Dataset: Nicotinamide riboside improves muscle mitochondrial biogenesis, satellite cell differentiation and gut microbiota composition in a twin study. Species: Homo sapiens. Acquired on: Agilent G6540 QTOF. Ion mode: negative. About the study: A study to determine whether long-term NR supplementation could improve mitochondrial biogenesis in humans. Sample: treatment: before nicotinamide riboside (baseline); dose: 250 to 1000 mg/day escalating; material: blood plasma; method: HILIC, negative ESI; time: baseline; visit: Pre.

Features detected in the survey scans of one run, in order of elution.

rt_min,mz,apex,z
0.08,663.006,1.2e3,-
0.11,601.001,1.3e3,-
0.12,640.995,1.2e3,-
0.13,752.998,1.2e3,-
0.13,200.997,1.0e3,-
0.14,667.003,1.2e3,-
0.15,677.001,1.3e3,-
0.15,973.009,9.4e2,-
0.16,414.999,1.4e3,-
0.17,420.997,1.4e3,-
0.17,699.001,1.3e3,-
0.17,769.003,1.2e3,-
0.17,721.006,1.1e3,-
0.18,741.007,1.1e3,-
0.18,718.997,1.0e3,-
0.20,292.991,1.2e3,-
0.21,707.009,1.0e3,-
0.21,236.988,1.0e3,-
0.22,380.999,1.5e3,-
0.22,274.994,1.2e3,-
0.23,1033.995,1.1e3,-
0.23,252.991,1.0e3,-
0.23,1117.006,1.0e3,-
0.23,780.994,9.9e2,-
0.23,240.993,9.3e2,-
0.24,354.996,1.4e3,-
0.24,442.993,1.4e3,-
0.25,420.995,1.5e3,-
0.25,330.995,1.3e3,-
0.25,694.997,1.3e3,-
0.25,697.005,1.2e3,-
0.25,340.993,1.1e3,-
0.25,844.990,9.4e2,-
0.26,645.000,1.4e3,-
0.26,298.994,1.3e3,-
0.27,338.992,1.5e3,-
0.27,496.993,1.4e3,-
0.28,340.997,1.5e3,-
0.28,937.005,9.6e2,-
0.29,322.996,1.4e3,-
